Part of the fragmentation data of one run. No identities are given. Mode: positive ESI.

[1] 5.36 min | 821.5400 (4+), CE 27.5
307.2643:175 309.2796:999 310.2816:237 327.1699:94 338.9426:101 534.3683:110 1531.9128:141

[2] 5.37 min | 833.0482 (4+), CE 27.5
307.1328:76 309.2796:999 310.2838:213 402.8783:68 516.2040:69 521.1323:80 599.5558:73 676.0737:74 1633.1597:109 2930.4802:106

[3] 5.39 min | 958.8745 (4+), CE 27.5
283.1743:69 309.2795:999 310.2835:175 510.0979:61 548.7482:64 726.0013:64 854.1813:71 1506.2424:78 1548.0295:72 2228.1111:71

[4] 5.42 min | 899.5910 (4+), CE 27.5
283.1787:72 307.2628:60 309.2794:999 310.2843:207 691.6777:80 953.0222:87 1394.8785:91 1635.9476:87 1737.3989:93

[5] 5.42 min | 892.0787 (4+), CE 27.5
306.5433:119 307.2652:183 309.2805:999 438.0812:148 507.4371:153 574.5592:170 616.2128:160 627.2745:141

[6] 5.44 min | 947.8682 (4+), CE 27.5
283.1774:61 309.2793:999 310.2841:187 371.2321:49 439.6952:54 508.4403:86 578.6312:56 806.1559:66 1894.2157:70 2087.5955:61

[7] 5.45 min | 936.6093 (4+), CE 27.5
265.0216:68 283.1766:88 309.2794:999 310.2839:255 539.6805:70 601.9913:81 994.9177:87 1351.0958:98 2483.8826:103

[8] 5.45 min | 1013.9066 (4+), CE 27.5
283.1755:68 309.2797:999 310.2834:196 515.8886:66 563.8287:69 722.2620:74 864.7646:73 883.4427:81 893.4981:61 1283.5400:90

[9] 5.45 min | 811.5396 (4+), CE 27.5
236.7927:52 239.1500:55 307.2685:60 309.2794:999 310.2842:256 455.5305:59 659.7519:87 1274.2028:81 2487.9695:115 2555.2480:86

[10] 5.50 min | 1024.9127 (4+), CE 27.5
309.2792:999 310.2824:208 311.2856:92 338.4259:91 352.9393:82 358.0108:87 359.8835:85 593.2974:135 709.2773:104

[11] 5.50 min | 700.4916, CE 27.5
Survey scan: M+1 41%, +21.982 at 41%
51.9024:128 62.0604:145 75.0602:137 91.9499:518 114.8595:139 143.9271:140 154.8262:140 219.1753:490 341.3055:999

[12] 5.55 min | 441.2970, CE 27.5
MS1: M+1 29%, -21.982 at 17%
54.0534:109 91.9520:637 315.1608:118 327.9520:121 441.2999:999

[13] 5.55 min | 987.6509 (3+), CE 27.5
307.2653:185 309.2793:999 310.2839:198 427.4521:111 472.5282:122 682.9299:131 1130.0656:139 1204.7792:143 2161.9395:185 2198.2705:185

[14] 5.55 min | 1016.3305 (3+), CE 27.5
293.7797:186 307.2635:265 309.2792:999 336.8318:213 405.5103:216 515.8340:280 706.9042:285 1363.2615:273 1806.4598:262 2969.7671:345

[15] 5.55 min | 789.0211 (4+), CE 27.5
221.1391:96 309.2795:999 310.2826:250 374.6564:97 451.5462:111 490.0297:111 924.6455:121 1252.9045:113 1483.4354:116 2639.5254:155

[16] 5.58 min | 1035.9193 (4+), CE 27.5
309.2803:999 310.2833:278 379.8528:183 903.3629:249 1232.1664:247 1595.6830:331

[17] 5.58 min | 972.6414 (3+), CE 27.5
218.6621:102 307.2635:191 309.2802:999 310.2839:192 395.2966:103 982.4771:134 1099.2836:125 1719.2616:169

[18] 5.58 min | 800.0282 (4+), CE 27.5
307.2653:125 309.2797:999 310.2840:215 497.6557:89 508.3003:108 647.7653:94 768.0079:91 851.4958:101 1480.6483:107 2267.1357:107

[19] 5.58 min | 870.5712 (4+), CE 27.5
254.2265:109 265.8569:93 283.2637:245 309.2800:999 310.2824:182 323.5291:106 545.0581:141 996.6459:157

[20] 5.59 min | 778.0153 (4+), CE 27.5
240.4675:104 266.0494:102 309.2799:999 430.3817:137 455.3569:112 464.6281:129 486.3279:115 549.7768:139 1589.4604:158 1622.0973:152

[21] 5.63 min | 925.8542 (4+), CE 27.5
309.2796:999 310.2837:160 327.2040:72 337.2739:248 371.2266:62 614.8702:53 2044.1505:75 2540.6428:81 2627.3948:75 2803.1296:72

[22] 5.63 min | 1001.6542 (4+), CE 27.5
291.5780:111 307.2652:233 309.2794:999 310.2834:136 415.2557:112 551.7572:126 715.3033:133 2215.9282:162 2221.5562:145 3113.1477:202

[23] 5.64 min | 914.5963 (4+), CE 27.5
283.2644:56 309.2797:999 310.2834:212 327.2008:64 413.0560:52 529.4558:53 840.0533:62 1156.9922:61 1358.0247:72 1470.7510:71

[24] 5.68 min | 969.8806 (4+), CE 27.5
283.1782:64 309.2798:999 310.2838:151 371.2278:60 384.8222:62 397.3913:62 453.7010:64 1073.7692:70 2390.8457:85

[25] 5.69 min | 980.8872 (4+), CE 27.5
277.5692:56 283.2632:68 304.2346:54 309.2799:999 310.2831:110 314.1337:61 459.2778:110 512.8067:63 629.6481:72 633.4055:89

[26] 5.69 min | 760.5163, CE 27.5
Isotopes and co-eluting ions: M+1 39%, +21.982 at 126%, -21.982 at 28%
89.0603:105 91.9541:90 133.0868:46 148.0043:999 184.0744:223 502.2633:253 520.2720:57 581.5016:46 619.7969:46 632.8333:46

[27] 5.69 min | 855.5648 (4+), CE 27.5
243.2607:45 254.5930:47 292.7289:52 309.2796:999 310.2828:210 358.2197:55 401.0063:47 651.3901:72 816.6118:63 1593.7144:88

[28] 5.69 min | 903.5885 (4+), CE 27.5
262.4122:76 309.2792:999 310.2823:184 500.8476:98 595.9725:127 613.4131:101 1786.5856:122 3402.8530:142

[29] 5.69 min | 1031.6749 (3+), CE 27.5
309.2784:999 310.2837:171 317.0540:116 418.7011:132 847.1693:161 1290.8818:168 1444.3542:165 2097.2952:195 2329.7568:189 2957.5349:239

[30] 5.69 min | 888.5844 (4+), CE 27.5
309.2795:999 310.2842:172 555.5309:78 691.1905:92 739.5955:109 816.9619:91 1247.0801:90 1637.4980:105 2363.2922:110

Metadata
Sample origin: Mus musculus
Mass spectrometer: Thermo Q Exactive Orbitrap
Material: blood plasma
Medium: control diet
Treatment: dimethyl fumarate
This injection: diet: ctrl; chromatography: Reversed phase; Thermo Acclaim C30 (150 x 2.1mm,3um); sample source: Plasma
Title: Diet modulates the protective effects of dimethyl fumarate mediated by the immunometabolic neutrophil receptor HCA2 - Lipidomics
